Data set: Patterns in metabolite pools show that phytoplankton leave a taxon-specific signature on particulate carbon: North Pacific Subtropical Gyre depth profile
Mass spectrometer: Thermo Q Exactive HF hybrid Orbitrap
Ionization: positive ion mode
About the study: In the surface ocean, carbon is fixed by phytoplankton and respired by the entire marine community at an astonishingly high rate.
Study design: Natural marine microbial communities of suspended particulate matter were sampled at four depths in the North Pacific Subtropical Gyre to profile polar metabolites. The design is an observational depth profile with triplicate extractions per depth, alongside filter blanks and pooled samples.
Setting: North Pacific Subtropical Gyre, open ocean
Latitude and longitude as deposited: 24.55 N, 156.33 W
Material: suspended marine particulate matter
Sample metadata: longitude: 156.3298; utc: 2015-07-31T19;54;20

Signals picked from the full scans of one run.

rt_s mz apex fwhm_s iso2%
57 237.072 9.9e4 1 -
57 312.783 9.5e4 11 -
57 236.824 7.5e4 11 -
57 304.811 6.4e4 2 -
58 450.139 6.9e5 2 27
58 189.124 6.0e5 4 -
58 414.163 4.9e5 2 -
58 238.094 2.6e5 2 -
58 436.145 2.4e5 2 -
58 180.575 2.4e5 4 -
58 448.168 1.7e5 2 -
58 361.161 1.5e5 2 -
58 187.073 1.3e5 2 -
58 248.079 1.1e5 2 -
58 101.053 7.8e4 4 -
58 201.639 7.1e4 2 -
58 180.895 6.9e4 9 -
58 159.936 6.5e4 5 -
58 129.979 6.4e4 3 -
58 298.880 6.4e4 1 -
58 221.077 5.6e4 2 -
58 170.093 5.5e5 3 -
58 339.178 3.9e5 2 -
58 183.034 2.1e5 14 -
58 260.936 2.0e5 11 -
58 193.068 2.0e5 2 -
58 299.160 1.9e5 2 -
58 246.145 1.5e5 13 -
58 192.592 1.2e5 2 -
58 352.741 1.2e5 12 -
58 174.527 1.1e5 12 -
58 231.875 8.7e4 15 -
58 374.736 8.2e4 7 -
58 230.648 8.0e4 4 -
58 186.088 8.0e4 7 -
58 194.929 7.7e4 5 -
58 154.086 7.0e4 3 -
58 239.967 6.8e4 8 -
58 339.117 2.0e5 2 -
58 201.066 1.5e5 2 -
58 262.933 1.4e5 12 -
58 160.982 1.1e5 2 -
58 202.119 8.6e4 3 -
58 340.794 7.4e4 8 -
58 312.843 5.5e4 3 -
59 119.050 5.7e5 2 -
59 226.045 2.9e5 2 -
59 301.140 2.1e5 2 -
59 250.056 1.7e5 2 -
59 291.083 1.4e5 2 -
59 284.004 1.1e5 2 -
59 154.014 1.0e5 12 -
59 121.065 1.0e5 2 -
59 174.871 8.8e4 8 -
59 137.060 7.8e4 3 -
59 147.044 4.1e5 2 -
59 134.064 3.6e5 3 -
59 91.055 2.8e5 2 -
59 126.042 1.2e5 16 -
59 272.038 1.2e5 1 -
59 266.034 1.1e5 1 -
59 198.076 9.8e4 2 -
59 200.859 9.1e4 12 -
59 114.498 8.7e4 4 -
59 116.053 7.6e4 4 -
59 167.107 5.4e4 4 -
59 240.109 2.6e5 4 -
59 270.965 2.5e5 12 -
59 331.187 2.0e5 2 -
59 247.129 1.9e5 3 -
59 202.997 1.9e5 37 -
59 198.011 9.4e4 15 -
59 138.028 9.2e4 10 -
59 272.176 8.1e4 3 -
59 173.916 8.0e4 17 -
60 317.171 4.7e5 2 -
60 150.059 3.4e5 3 -
60 194.140 3.1e5 3 -
60 146.069 2.8e5 2 -
60 166.073 1.2e5 2 -
60 359.241 9.0e4 6 -
60 102.533 8.9e4 17 -
60 140.021 8.5e4 20 -
60 225.645 7.6e4 2 -
60 243.134 5.9e4 2 -
60 94.547 7.2e5 17 -
60 166.065 6.8e5 15 -
60 218.139 6.4e5 2 -
60 187.060 4.4e5 1 -
60 161.598 2.8e5 2 -
60 338.183 2.1e5 3 -
60 294.782 1.3e5 14 -
60 331.198 1.2e5 8 -
60 290.788 1.1e5 12 -
60 277.850 8.5e4 6 -
60 233.872 8.2e4 14 -
60 338.797 8.0e4 4 -
60 156.138 7.4e4 1 -
60 394.819 6.0e4 2 -
60 348.747 6.0e4 3 -
60 193.974 5.4e4 2 -
60 124.076 5.8e5 2 -
60 208.635 7.7e4 4 -
60 150.028 7.0e4 2 -
60 266.148 6.1e4 2 -
61 95.546 1.5e5 15 -
61 126.055 8.2e4 3 -
61 390.188 7.7e4 3 -
61 155.994 6.5e4 4 -
61 132.077 5.5e4 2 -
61 401.130 5.3e4 1 -
61 169.085 5.4e5 2 -
61 337.162 2.3e5 2 -
61 379.148 1.8e5 3 -
61 165.064 1.5e5 2 -
61 230.660 5.6e4 2 -
61 183.598 5.9e5 2 -
61 366.189 1.9e5 2 -
61 174.149 1.2e5 3 -
61 232.829 9.2e4 16 -
61 129.979 6.8e4 1 -
62 182.590 3.7e5 2 -
62 147.048 2.5e5 2 -
62 93.045 1.3e5 2 -
62 318.166 1.3e5 5 -
62 340.054 1.1e5 2 -
62 332.182 7.2e4 2 -
62 308.763 5.6e4 6 -
62 102.536 5.2e5 18 -
62 175.079 3.5e5 2 -
62 259.105 2.5e5 2 -
62 294.074 1.7e5 2 -
62 328.088 1.1e5 2 -
62 276.108 7.9e4 1 -
62 140.118 7.9e4 7 -
62 98.097 7.1e4 3 -
62 114.559 2.2e5 15 -
62 227.103 1.5e5 2 -
62 193.065 1.1e5 16 -
62 301.090 7.4e4 2 -
62 174.124 7.1e4 4 -
63 269.088 6.8e5 2 -
63 160.108 4.8e5 2 -
63 141.047 3.0e5 2 -
63 283.127 1.1e5 3 -
63 116.107 7.8e4 8 -
63 129.054 6.4e4 4 -
63 175.913 5.3e4 4 -
63 269.102 2.4e5 2 -
63 290.086 1.6e5 2 -
63 215.139 8.9e4 4 -
63 270.120 8.7e4 1 -
63 304.187 7.2e4 2 -
63 149.941 5.4e4 3 -
63 187.144 3.9e5 4 -
63 180.575 2.3e5 11 -
63 154.134 6.3e4 2 -
63 153.041 4.9e5 2 -
63 180.062 1.4e5 37 -
63 336.079 1.3e5 2 -
63 361.208 9.7e4 8 -
63 354.089 9.7e4 18 -
64 416.178 4.0e5 2 -
64 199.058 1.6e5 2 -
64 104.031 1.6e5 16 -
64 194.041 1.5e5 37 -
64 166.046 1.2e5 33 -
64 414.162 1.1e5 2 -
64 450.139 1.0e5 2 -
64 142.004 9.0e4 139 -
64 233.968 7.7e4 3 -
64 111.040 7.5e5 14 -
64 249.095 6.0e5 2 -
64 129.563 5.7e5 2 -
64 215.090 5.6e5 3 -
64 208.040 4.5e5 15 -
64 233.100 4.2e5 2 -
64 133.086 3.6e5 3 -
64 238.165 3.3e5 2 -
64 201.073 3.0e5 3 -
64 216.096 2.0e5 40 -
64 256.116 2.0e5 2 -
64 263.098 1.8e5 2 -
64 187.094 1.7e5 2 -
64 261.095 1.6e5 3 -
64 284.171 1.6e5 2 -
64 277.053 1.4e5 1 -
64 201.131 1.2e5 2 -
64 180.045 1.2e5 14 -
64 126.044 8.7e4 2 -
64 364.118 8.4e4 7 -
64 186.956 7.5e4 3 -
64 114.498 6.6e4 4 -
64 212.150 7.4e5 2 -
64 165.068 5.5e5 15 -
64 172.957 4.8e5 129 -
64 137.552 3.6e5 2 -
64 109.050 3.5e5 2 -
64 177.112 2.7e5 2 -
64 165.070 2.5e5 15 -
64 167.044 1.6e5 2 -
64 236.149 1.3e5 2 -
64 133.983 1.2e5 25 -
64 181.010 1.1e5 1 -
64 247.992 9.0e4 2 -
64 219.892 7.7e4 11 -
64 200.042 7.6e4 1 -
64 123.092 6.4e4 3 -
65 184.047 3.9e5 2 -
65 130.159 2.6e5 3 -
65 194.060 2.4e5 17 -
65 120.066 1.4e5 8 -
65 244.024 1.3e5 17 -
65 279.075 9.9e4 2 -
65 214.943 9.5e4 14 -
65 272.171 8.6e4 2 -
65 171.063 8.3e4 5 -
65 146.118 5.8e4 5 -
65 162.041 1.9e5 3 -
65 174.954 1.6e5 111 -
65 131.064 1.2e5 2 -
65 163.019 7.7e4 5 -
65 129.979 7.0e4 5 -
65 236.052 6.9e4 2 -
65 155.994 6.6e4 8 -
65 127.050 3.5e5 3 -
65 253.119 1.7e5 3 -
65 203.076 9.7e4 3 -
66 111.044 4.2e5 1 -
66 294.181 3.4e5 3 -
66 277.126 1.2e5 3 -
66 147.594 1.1e5 4 -
66 129.055 9.1e4 3 -
66 124.592 8.0e4 3 -
66 185.100 4.3e5 2 -
66 233.150 2.7e5 11 -
66 303.145 1.1e5 2 -
66 343.150 8.9e4 2 -
66 306.081 5.4e5 2 -
66 263.150 1.9e5 3 -
66 166.073 1.5e5 2 -
66 289.084 1.4e5 2 -
66 266.166 1.1e5 3 -
66 162.002 6.6e4 4 -
67 186.039 3.7e5 2 -
67 165.065 2.5e5 2 -
67 274.176 1.5e5 5 -
67 198.062 8.2e4 2 -
67 208.021 7.4e4 1 -
67 145.035 6.1e4 4 -
67 128.131 5.1e5 2 -
67 127.125 1.1e5 2 -
67 332.182 9.0e4 4 -
67 275.110 5.3e4 2 -
68 173.130 1.3e5 3 -
68 150.027 7.1e4 14 -
68 219.134 2.6e5 3 -
68 131.049 1.9e5 2 -
68 182.081 1.5e5 3 -
68 304.187 1.3e5 4 -
68 217.155 9.9e4 2 -
68 214.115 6.8e4 6 -
68 185.041 6.4e4 38 -
68 210.050 1.9e5 3 -
68 290.171 1.4e5 11 -
68 107.050 1.4e5 3 -
68 91.055 1.3e5 5 -
68 383.064 9.4e4 4 -
68 234.061 9.1e4 3 -
68 275.088 8.3e4 2 -
68 268.009 6.9e4 2 -
68 331.198 6.9e4 5 -
68 215.655 5.2e4 4 -
69 171.993 1.9e5 12 -
69 149.060 1.8e5 3 -
69 206.139 8.5e4 1 -
69 167.084 7.4e4 2 -
69 109.522 6.0e4 4 -
69 347.193 5.9e4 6 -
69 100.040 4.2e5 152 -
69 201.147 1.2e5 2 -
69 129.054 1.1e5 3 -
69 210.061 7.7e4 2 -
69 249.185 6.8e4 121 -
69 142.996 5.6e4 3 -
69 99.045 6.2e5 1 -
69 187.060 5.0e5 1 -
69 115.039 4.8e5 1 -
69 151.097 4.3e5 2 -
69 141.047 4.3e5 1 -
69 141.055 4.3e5 3 -
69 113.060 3.8e5 2 -
69 110.060 3.8e5 1 -
69 230.085 3.7e5 4 -
69 145.050 3.4e5 2 -
69 105.004 3.3e5 1 -
69 96.045 2.8e5 1 -
69 197.041 2.5e5 1 -
69 156.014 2.4e5 1 -
69 171.084 2.4e5 2 -
69 146.069 2.4e5 2 -
69 126.055 2.4e5 1 -
69 170.027 2.2e5 39 -
69 175.097 1.7e5 2 -
69 200.038 1.7e5 2 -
69 114.055 1.6e5 10 -
69 118.123 1.6e5 4 -
69 128.071 1.6e5 2 -
69 139.076 1.5e5 8 -
69 112.076 1.4e5 5 -
69 162.008 1.3e5 2 -
69 125.060 1.3e5 2 -
69 143.070 1.2e5 5 -
69 153.091 1.2e5 57 -
69 153.055 1.0e5 2 -
69 186.185 9.8e4 76 -
69 170.041 8.0e4 12 -
69 169.097 7.6e4 2 -
69 96.056 7.5e4 6 -
69 98.097 7.3e4 2 -
69 125.082 6.4e4 4 -
69 134.081 6.4e4 14 -
69 146.129 6.0e4 12 -
69 171.102 5.9e4 7 -
69 142.061 5.7e4 3 -
70 144.113 2.4e5 24 -
70 267.134 1.0e5 5 -
70 247.115 9.4e4 2 -
70 367.151 6.6e4 2 -
70 168.077 5.4e4 4 -
70 185.140 5.4e4 4 -
70 184.108 5.3e4 3 -
70 392.288 3.4e5 197 -
70 162.078 2.6e5 2 -
70 205.113 5.6e4 2 -
70 153.128 5.2e4 3 -
70 307.127 5.3e5 3 -
70 166.062 9.9e4 2 -
70 381.066 8.5e4 4 -
70 286.142 8.3e4 4 -
70 365.085 7.3e4 3 -
70 208.647 5.5e4 2 -
70 260.113 5.3e4 2 -
71 313.176 7.6e5 3 -
71 269.114 1.8e5 4 -
71 180.136 6.2e4 2 -
71 245.114 5.9e4 4 -
71 359.266 5.7e4 3 -
71 305.121 1.1e5 2 -
71 274.091 5.0e4 1 -
72 187.094 2.0e5 3 -
72 239.103 1.8e5 4 -
72 294.145 1.5e5 4 -
72 155.993 5.6e4 3 -
72 203.139 4.0e5 3 -
72 181.060 1.8e5 3 -
72 204.050 1.4e5 3 -
72 285.647 8.5e4 3 -
72 154.072 7.0e4 2 -
73 180.052 3.3e5 3 -
73 322.188 2.8e5 3 -
73 214.058 1.3e5 3 -
73 157.122 7.1e4 120 -
73 262.008 6.8e4 1 -
73 198.062 3.1e5 3 -
73 157.084 5.5e5 3 -
73 265.122 6.4e4 8 -
73 114.498 5.9e4 10 -
74 137.046 6.9e5 3 -
74 259.202 6.6e5 3 -
74 275.075 1.6e5 3 -
74 296.124 7.7e4 6 -
74 135.102 1.3e5 4 -
74 214.115 7.5e4 12 -
74 101.053 5.0e4 2 -
74 211.003 8.9e4 145 -
74 100.064 6.9e4 16 -
74 388.220 5.7e4 4 -
75 201.073 1.2e5 3 -
75 359.229 1.1e5 7 -
75 235.100 7.7e4 2 -
75 230.660 7.9e4 4 -
75 142.996 5.7e4 17 -
75 315.119 5.2e4 1 -
75 153.128 5.1e4 8 -
76 124.076 3.5e5 2 -
76 263.150 1.2e5 4 -
76 331.198 7.0e4 10 -
76 253.119 2.1e5 4 -
76 201.147 1.6e5 3 -
76 239.034 5.3e4 13 -
76 138.091 1.7e5 5 -
76 223.118 1.2e5 3 -
76 205.107 6.5e4 3 -
76 158.016 5.4e4 2 -
77 296.606 2.5e5 3 -
77 268.176 1.3e5 3 -
77 99.081 1.0e5 145 -
77 271.227 5.1e4 7 -
77 183.113 1.0e5 4 -
